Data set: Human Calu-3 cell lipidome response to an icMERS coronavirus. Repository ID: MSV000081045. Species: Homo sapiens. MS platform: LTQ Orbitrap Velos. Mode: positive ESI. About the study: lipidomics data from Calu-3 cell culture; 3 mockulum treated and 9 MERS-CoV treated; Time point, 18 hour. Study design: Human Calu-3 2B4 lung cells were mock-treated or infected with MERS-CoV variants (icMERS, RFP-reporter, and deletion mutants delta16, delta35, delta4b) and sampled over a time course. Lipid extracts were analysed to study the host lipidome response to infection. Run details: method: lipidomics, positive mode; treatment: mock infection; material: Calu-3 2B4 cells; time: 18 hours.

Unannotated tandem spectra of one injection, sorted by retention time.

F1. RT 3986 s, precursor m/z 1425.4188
- 549.6212 23
- 550.6458 6
- 575.6929 44
- 576.6071 27
- 577.5577 32
- 578.6569 9
- 602.7679 5
- 603.6259 31
- 604.7260 5
- 821.5782 4
- 822.6613 7
- 823.5244 65
- 824.5486 28
- 831.5596 4
- 832.6414 4
- 849.5017 99
- 850.5726 80
- 851.5640 100
- 852.6898 21
- 875.7382 4
- 876.6682 10
- 877.5907 74
- 878.6411 29
- 879.6660 5

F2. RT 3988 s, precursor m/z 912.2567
- 269.0347 8
- 281.0401 9
- 283.0626 13
- 284.0607 8
- 285.0392 7
- 341.0724 13
- 342.0699 13
- 343.0584 28
- 344.0554 18
- 345.0521 16
- 355.1044 22
- 356.1237 27
- 357.1161 59
- 358.1151 40
- 359.1133 35
- 360.0860 12
- 361.0923 8
- 429.1717 23
- 430.1776 40
- 431.1675 100
- 432.1515 86
- 433.1331 91
- 434.1441 36
- 435.1324 15
- 505.1783 7
- 507.1913 9
- 894.1432 6
- 895.1874 12

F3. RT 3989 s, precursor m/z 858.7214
- 184.0175 100
- 185.0189 22
- 186.0145 6

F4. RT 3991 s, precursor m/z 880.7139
- 184.0013 42
- 739.8033 7
- 819.9619 11
- 820.7555 100
- 821.7122 56

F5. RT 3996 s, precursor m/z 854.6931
- 184.0084 68
- 504.4271 5
- 793.7639 9
- 794.7258 100
- 795.7096 76

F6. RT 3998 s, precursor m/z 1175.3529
- 163.0604 5
- 223.0649 5
- 237.0789 100
- 238.0795 22
- 239.0761 11
- 311.0969 8

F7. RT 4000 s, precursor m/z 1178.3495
- 99.9717 5
- 125.9218 5
- 140.0016 5
- 176.0806 5
- 207.0678 8
- 209.2316 4
- 223.0623 9
- 225.0362 6
- 237.0789 100
- 238.0787 32
- 239.0752 36
- 280.0376 5
- 440.9597 5
- 473.5536 6
- 604.6729 5
- 609.3406 5
- 628.4886 5
- 684.7886 5

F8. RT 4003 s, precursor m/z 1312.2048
- 1190.2310 7
- 1191.1722 22
- 1277.8448 5
- 1279.1305 100
- 1279.8931 4
- 1295.1896 10

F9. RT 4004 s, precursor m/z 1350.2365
- 429.3989 13
- 689.4565 10
- 714.6871 11
- 741.5699 15
- 742.9249 15
- 744.6026 21
- 987.1410 11
- 1031.0511 11
- 1054.9635 10
- 1092.8590 22
- 1144.3038 10
- 1161.3767 11
- 1175.2812 27
- 1181.0347 10
- 1248.0005 15
- 1262.0560 11
- 1263.1313 100
- 1289.2057 25
- 1290.4307 16
- 1291.4094 19
- 1292.0634 14
- 1296.9077 11
- 1301.5361 19
- 1315.4044 10
- 1316.4091 30
- 1324.3846 18
- 1333.3516 50
- 1334.2186 21

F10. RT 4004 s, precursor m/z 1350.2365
- 515.5082 15
- 562.8504 22
- 734.6734 14
- 766.9229 21
- 768.6826 13
- 830.4389 19
- 872.2786 21
- 983.8857 13
- 1018.3433 13
- 1023.1838 17
- 1032.2280 15
- 1099.9882 16
- 1141.8069 14
- 1153.1003 19
- 1160.3545 22
- 1162.1361 16
- 1164.9202 19
- 1183.7281 14
- 1188.1854 17
- 1204.3013 13
- 1257.9553 14
- 1262.0968 36
- 1279.7982 16
- 1290.5396 54
- 1314.2889 26
- 1316.3723 16
- 1332.1697 100
- 1333.1711 33

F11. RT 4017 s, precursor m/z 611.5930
- 109.1010 7
- 147.0655 10
- 149.0445 29
- 150.0439 7
- 191.1041 6
- 215.1417 7
- 221.0842 56
- 222.0841 20
- 239.0952 11
- 240.0955 6
- 266.9983 21
- 267.9990 18
- 281.0503 29
- 282.0507 17
- 283.2660 6
- 285.0091 37
- 286.0099 27
- 299.0610 12
- 300.0617 10
- 355.0685 73
- 356.0695 100
- 357.0661 10
- 400.9838 17
- 401.9817 26
- 416.0339 11
- 562.6253 19
- 563.6379 7
- 611.5957 69

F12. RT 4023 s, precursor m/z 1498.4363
- 601.7230 14
- 876.7321 6
- 877.5197 10
- 879.6766 46
- 880.6431 11
- 895.5885 12
- 896.6616 6
- 897.5951 100
- 898.5573 25
- 899.6737 12
- 904.7804 6
- 905.7290 6
- 906.6439 5
- 923.7664 6
- 1215.8326 5
- 1279.9808 4
- 1480.0472 5

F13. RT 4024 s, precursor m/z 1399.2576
- 823.5043 5
- 1101.1874 8
- 1175.0801 10
- 1188.3059 8
- 1189.1331 28
- 1263.0422 19
- 1275.3129 5
- 1277.0605 100
- 1292.3419 9
- 1293.2179 27
- 1351.0657 20
- 1365.2285 14
- 1367.3475 5

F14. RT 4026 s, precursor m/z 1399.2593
- 1100.0642 9
- 1114.1758 4
- 1174.1636 13
- 1186.9923 8
- 1188.0216 26
- 1261.4042 6
- 1262.2174 16
- 1275.9733 100
- 1276.8004 5
- 1291.3542 7
- 1292.1243 30
- 1350.0063 21
- 1364.1301 11
- 1366.1565 5

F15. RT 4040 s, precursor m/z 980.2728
- 147.0654 40
- 149.0446 99
- 207.0318 29
- 221.0839 87
- 222.0846 20
- 225.0425 56
- 226.0422 12
- 239.0942 21
- 266.9987 25
- 281.0506 100
- 282.0508 39
- 285.0089 31
- 286.0092 14
- 299.0607 57
- 300.0614 24
- 324.9845 11
- 326.9648 16
- 341.0171 81
- 342.0177 37
- 344.9755 16
- 355.0693 33
- 356.0693 17
- 359.0279 48
- 360.0283 27
- 400.9840 18
- 401.9839 12
- 415.0360 15
- 416.0361 11

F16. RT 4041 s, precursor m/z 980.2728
- 147.0654 26
- 149.0447 59
- 167.0555 5
- 207.0320 20
- 209.0119 4
- 221.0841 91
- 225.0426 42
- 239.0946 23
- 266.9986 16
- 281.0507 100
- 285.0096 22
- 295.1021 6
- 299.0611 57
- 326.9651 13
- 341.0172 89
- 344.9758 12
- 355.0692 81
- 359.0281 60
- 400.9840 15
- 415.0361 39
- 429.0879 23
- 475.0022 7

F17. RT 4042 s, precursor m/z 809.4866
- 340.0405 16
- 417.4738 54
- 435.4800 100
- 791.9163 5
- 792.5477 10

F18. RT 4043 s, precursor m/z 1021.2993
- 525.0547 19
- 553.8592 17
- 585.7621 18
- 586.8188 18
- 600.6998 20
- 613.7048 25
- 622.1092 18
- 630.6431 27
- 659.5648 100
- 765.9727 32
- 767.8928 16
- 834.8630 16
- 840.0081 19
- 841.0950 24
- 875.3711 18
- 903.7244 33
- 934.2200 23
- 960.8947 27
- 962.2248 55
- 962.9853 38
- 966.1189 17
- 973.2090 18
- 982.7216 39
- 990.8748 28
- 991.9760 40
- 1003.1782 97
- 1004.1998 52
- 1004.9349 36

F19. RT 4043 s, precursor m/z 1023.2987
- 342.3332 25
- 367.4341 16
- 369.3401 33
- 434.4922 14
- 445.3270 28
- 461.4125 8
- 504.4968 5
- 548.8130 12
- 590.8337 23
- 653.8259 34
- 717.8448 18
- 827.1263 16
- 939.0602 17
- 949.2904 22
- 962.9797 31
- 964.2056 19
- 964.8846 48
- 966.0192 26
- 978.0281 23
- 995.6390 20
- 1000.8462 37
- 1006.2883 100

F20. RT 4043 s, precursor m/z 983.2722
- 147.0654 35
- 149.0447 83
- 207.0322 20
- 221.0842 100
- 222.0848 35
- 223.0803 21
- 225.0427 51
- 239.0943 26
- 266.9986 17
- 281.0512 85
- 282.0515 47
- 283.0479 36
- 299.0611 51
- 300.0615 31
- 301.0583 17
- 341.0172 67
- 342.0176 49
- 343.0150 42
- 355.0695 54
- 356.0698 42
- 357.0677 38
- 358.0676 17
- 359.0288 37
- 360.0290 27
- 361.0260 23
- 415.0361 22
- 416.0382 16
- 417.0332 22

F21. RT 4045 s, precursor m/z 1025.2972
- 375.2631 15
- 405.4621 23
- 430.4414 15
- 464.5023 9
- 489.2599 10
- 535.2260 36
- 613.3932 26
- 713.7562 23
- 804.1521 17
- 839.8339 17
- 840.8601 8
- 878.7912 12
- 922.1961 28
- 937.1170 23
- 950.9488 11
- 965.9116 39
- 967.5157 36
- 968.1284 5
- 982.0447 13
- 983.0342 28
- 994.8729 18
- 1007.2844 100
- 1007.9970 41
- 1009.5129 7
- 1010.7235 8

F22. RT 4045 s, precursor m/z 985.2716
- 147.0655 40
- 149.0447 95
- 221.0842 100
- 222.0849 50
- 223.0806 55
- 225.0427 45
- 227.0393 28
- 281.0508 80
- 282.0514 57
- 283.0479 70
- 284.0484 30
- 299.0612 42
- 300.0617 32
- 301.0589 41
- 341.0174 49
- 342.0177 49
- 343.0152 78
- 344.0155 42
- 355.0693 42
- 356.0701 47
- 357.0670 67
- 358.0679 41
- 359.0306 25
- 360.0299 30
- 361.0255 51
- 362.0261 27
- 417.0340 36
- 418.0350 26

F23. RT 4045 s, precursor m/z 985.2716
- 281.0493 59
- 282.0490 47
- 283.0468 72
- 284.0457 33
- 285.0123 16
- 301.0104 16
- 341.0143 22
- 342.0273 23
- 343.0502 37
- 344.0387 22
- 355.1042 31
- 356.1106 30
- 357.1748 51
- 358.1023 32
- 359.0788 18
- 429.1080 43
- 430.1535 60
- 431.1246 100
- 432.1245 84
- 433.1211 45
- 434.1428 20
- 503.1785 17
- 504.1829 35
- 505.1747 73
- 506.1703 73
- 507.1437 47
- 508.1499 29
- 968.2361 19

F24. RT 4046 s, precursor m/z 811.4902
- 183.9885 10
- 340.0089 23
- 341.1219 9
- 342.0291 15
- 417.4778 50
- 419.4506 38
- 435.4974 100
- 436.4752 87
- 437.4746 83
- 627.5579 13
- 628.7164 5
- 630.8630 5
- 686.7847 4
- 751.5582 60
- 752.6295 37
- 767.6488 8
- 768.7692 4
- 792.7729 16
- 793.7980 42
- 794.5388 23

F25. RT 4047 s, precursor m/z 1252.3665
- 163.0603 5
- 207.0672 7
- 221.0836 4
- 223.0623 7
- 225.0567 5
- 237.0787 100
- 238.0794 33
- 239.0756 29
- 240.0766 6
- 311.0995 4
- 605.6473 4
- 965.4166 4

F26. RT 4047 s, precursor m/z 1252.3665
- 981.3438 7
- 1202.8043 42
- 1203.4492 100
- 1219.1265 14

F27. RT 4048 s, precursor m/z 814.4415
- 184.0731 100
- 185.0767 4
- 207.9980 9
- 339.2889 57
- 367.3206 4
- 395.3515 9
- 423.3825 21
- 451.4135 6
- 476.3845 10
- 814.4453 39

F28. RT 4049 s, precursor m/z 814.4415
- 184.0048 23
- 339.2885 15
- 364.3280 7
- 390.3295 5
- 392.3043 30
- 420.3842 13
- 423.4104 12
- 448.3608 8
- 474.5657 6
- 476.4566 100
- 629.7323 13
- 673.7609 7
- 795.9741 13
- 796.8179 24
- 797.8497 4

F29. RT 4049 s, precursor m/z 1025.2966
- 354.1381 21
- 443.2869 23
- 450.1537 13
- 552.7021 12
- 681.6975 10
- 721.8283 15
- 726.3354 12
- 744.6338 12
- 760.6296 11
- 808.5237 16
- 880.6514 13
- 896.7593 17
- 927.9708 12
- 928.7655 11
- 940.9293 17
- 946.8978 23
- 953.9865 18
- 966.6566 39
- 967.7780 81
- 969.0204 13
- 970.0795 64
- 978.4221 24
- 991.4435 44
- 994.5977 14
- 997.5801 30
- 1009.0539 100
- 1009.9979 86
- 1010.7534 22

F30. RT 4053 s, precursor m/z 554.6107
- 296.3315 34
- 297.3345 44
- 298.3382 5
- 300.3262 4
- 301.3295 5
- 535.6013 24
- 536.6042 7
- 554.6140 100

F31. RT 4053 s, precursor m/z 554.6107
- 296.4837 26
- 297.4752 30
- 535.7819 100

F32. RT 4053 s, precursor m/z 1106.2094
- 296.3313 7
- 297.3345 5
- 552.6084 61
- 553.6110 100
- 554.6137 45
- 555.6158 6

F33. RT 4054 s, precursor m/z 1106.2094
- 553.0239 44
- 553.9178 100

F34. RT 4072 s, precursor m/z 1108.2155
- 297.3343 4
- 552.6080 17
- 553.6110 67
- 554.6136 100
- 555.6160 68
- 556.6196 18

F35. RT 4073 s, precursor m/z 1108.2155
- 552.7779 21
- 553.7505 74
- 554.7060 100
- 555.6605 60
- 556.6401 13

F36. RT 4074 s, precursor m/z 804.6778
- 183.9725 100
- 605.5801 26
- 786.7963 5

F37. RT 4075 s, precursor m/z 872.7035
- 183.9624 100
- 608.5032 5
- 687.6766 23
- 813.6668 8
- 814.7345 4
- 854.1587 8
- 854.8923 13
- 855.8469 7

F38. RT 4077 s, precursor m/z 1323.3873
- 163.0604 5
- 207.0685 7
- 223.0638 9
- 225.0429 4
- 237.0789 100
- 238.0795 20
- 239.0755 10
- 311.0982 6

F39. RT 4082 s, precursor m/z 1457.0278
- 578.5923 11
- 603.6278 27
- 604.6552 19
- 605.6295 24
- 606.7187 32
- 851.7886 32
- 852.6617 50
- 853.7759 23
- 854.6890 15
- 857.6208 16
- 879.6461 49
- 880.7050 55
- 881.6062 49
- 883.6165 20
- 905.8853 25
- 906.8456 100
- 1247.2415 16
- 1261.1134 17
- 1263.8105 11
- 1264.8696 12
- 1321.1161 13
- 1335.2607 36
- 1370.0164 33
- 1409.2169 19
- 1423.2804 15
- 1439.5691 27
- 1440.5048 23
- 1441.4928 11

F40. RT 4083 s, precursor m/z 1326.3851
- 163.0602 7
- 207.0684 6
- 223.0640 8
- 237.0791 100
- 238.0794 33
- 239.0755 27
- 240.0753 4
- 311.0981 4

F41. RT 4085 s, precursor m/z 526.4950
- 526.0081 11
- 526.6454 100

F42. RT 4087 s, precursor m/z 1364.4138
- 608.6879 13
- 668.6812 14
- 684.7816 14
- 754.6915 26
- 756.0354 40
- 758.5760 18
- 783.7875 28
- 812.7485 34
- 893.9420 19
- 928.9604 18
- 981.7604 13
- 1023.0146 18
- 1039.8187 17
- 1057.7823 14
- 1062.5985 14
- 1072.9385 31
- 1083.7883 23
- 1176.9546 17
- 1266.2917 13
- 1276.7302 39
- 1305.2657 80
- 1306.9576 23
- 1307.8669 13
- 1321.0139 21
- 1322.3625 18
- 1332.7231 14
- 1347.3376 100
- 1348.3107 21

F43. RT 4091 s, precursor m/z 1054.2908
- 147.0655 21
- 149.0448 48
- 167.0552 5
- 207.0320 17
- 221.0842 81
- 225.0427 34
- 239.0949 19
- 266.9988 19
- 281.0509 78
- 285.0095 24
- 295.1026 4
- 299.0613 45
- 326.9655 10
- 341.0175 58
- 344.9761 11
- 355.0695 100
- 359.0283 35
- 400.9843 17
- 415.0365 31
- 418.9948 4
- 429.0882 14
- 475.0022 5

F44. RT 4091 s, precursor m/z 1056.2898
- 147.0654 31
- 149.0446 70
- 207.0319 21
- 221.0840 100
- 222.0843 20
- 225.0426 45
- 239.0944 24
- 266.9984 20
- 281.0505 88
- 282.0514 28
- 283.0476 22
- 285.0092 23
- 299.0609 50
- 300.0618 17
- 301.0582 13
- 341.0171 59
- 342.0178 22
- 343.0150 20
- 355.0692 91
- 356.0702 38
- 357.0671 38
- 359.0276 34
- 360.0288 13
- 361.0257 14
- 400.9837 13
- 415.0359 30
- 416.0365 12
- 417.0342 13

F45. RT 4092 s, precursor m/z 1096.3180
- 331.0512 24
- 363.8699 12
- 390.0586 25
- 449.8812 18
- 468.4731 18
- 487.4626 23
- 494.3555 19
- 503.0284 23
- 562.7817 22
- 633.7068 26
- 830.9838 14
- 869.9663 20
- 879.0379 32
- 909.0825 13
- 910.9659 18
- 935.1412 13
- 946.0252 15
- 967.8736 19
- 1023.1888 45
- 1024.1150 18
- 1035.2942 38
- 1037.2977 65
- 1038.3586 21
- 1049.0028 25
- 1054.6471 17
- 1060.8025 18
- 1079.4603 100
- 1080.2670 64

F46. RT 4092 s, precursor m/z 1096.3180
- 233.0315 13
- 329.0128 21
- 331.0965 13
- 367.2232 12
- 390.1470 27
- 486.3761 26
- 494.3579 20
- 513.3914 14
- 519.5345 12
- 533.3878 15
- 552.6479 18
- 553.8307 14
- 672.7601 20
- 712.8038 12
- 806.8773 14
- 817.8674 15
- 842.6193 13
- 925.8603 15
- 1035.3409 25
- 1036.5367 48
- 1037.2241 13
- 1049.3933 30
- 1050.3959 16
- 1053.2955 21
- 1060.7115 16
- 1078.0771 100
- 1079.2596 45
- 1090.5920 15

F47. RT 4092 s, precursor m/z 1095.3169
- 448.0397 15
- 490.4200 28
- 532.5839 10
- 534.2383 23
- 548.4047 17
- 552.7449 11
- 570.5438 10
- 603.6099 16
- 707.8511 12
- 734.6682 15
- 772.5443 23
- 784.5916 23
- 798.7816 19
- 800.5840 16
- 810.6669 11
- 865.0747 13
- 872.7919 11
- 900.8865 11
- 991.0120 15
- 1006.8777 23
- 1007.9554 18
- 1021.9341 15
- 1032.8883 11
- 1035.0455 13
- 1037.7126 12
- 1060.2489 25
- 1076.9824 100
- 1077.9929 70

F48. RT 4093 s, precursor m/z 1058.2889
- 147.0656 33
- 149.0446 84
- 207.0320 23
- 221.0842 100
- 222.0846 39
- 223.0805 36
- 225.0427 50
- 226.0430 18
- 239.0953 25
- 266.9987 18
- 281.0508 77
- 282.0515 43
- 283.0480 50
- 285.0097 27
- 299.0614 47
- 300.0618 25
- 301.0582 29
- 341.0168 46
- 342.0183 32
- 343.0152 46
- 355.0695 73
- 356.0701 60
- 357.0670 80
- 358.0672 23
- 359.0301 27
- 361.0258 28
- 415.0352 18
- 417.0349 26

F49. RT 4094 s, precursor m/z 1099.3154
- 562.7076 22
- 576.0263 42
- 627.7951 81
- 660.7194 47
- 687.9181 38
- 699.8220 26
- 758.7093 29
- 774.8624 26
- 786.8038 32
- 843.5474 22
- 870.1356 25
- 883.7064 22
- 945.1534 27
- 946.6326 51
- 953.5922 61
- 968.9636 26
- 1011.0042 47
- 1012.0327 34
- 1037.2294 32
- 1038.7863 47
- 1039.9142 38
- 1043.1021 64
- 1052.5597 30
- 1053.7113 24
- 1055.2083 23
- 1056.8048 50
- 1081.0377 100
- 1082.1660 31

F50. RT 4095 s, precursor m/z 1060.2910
- 147.0654 42
- 149.0447 100
- 150.0435 23
- 151.0414 42
- 207.0321 31
- 221.0842 75
- 222.0847 37
- 223.0807 53
- 225.0426 56
- 226.0426 25
- 227.0395 39
- 266.9989 24
- 268.9954 35
- 281.0508 63
- 282.0513 46
- 283.0479 70
- 284.0491 26
- 285.0093 25
- 287.0064 36
- 299.0612 43
- 300.0620 25
- 301.0581 43
- 342.0172 25
- 343.0149 47
- 344.0156 21
- 356.0704 20
- 357.0670 33
- 361.0261 30

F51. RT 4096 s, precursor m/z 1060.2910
- 266.9720 4
- 268.9740 4
- 280.9978 7
- 282.0099 6
- 283.0047 10
- 284.0089 4
- 285.0072 3
- 343.0137 5
- 344.0046 2
- 355.0662 13
- 356.0702 14
- 357.0557 27
- 358.0561 15
- 359.0525 12
- 360.0305 3
- 429.1039 4
- 430.1328 5
- 431.0940 10
- 432.0798 8
- 433.0842 7
- 434.0931 2
- 504.1636 3
- 505.1415 8
- 506.1549 7
- 507.1409 8
- 508.1328 3
- 1043.2555 3
- 1060.2935 100
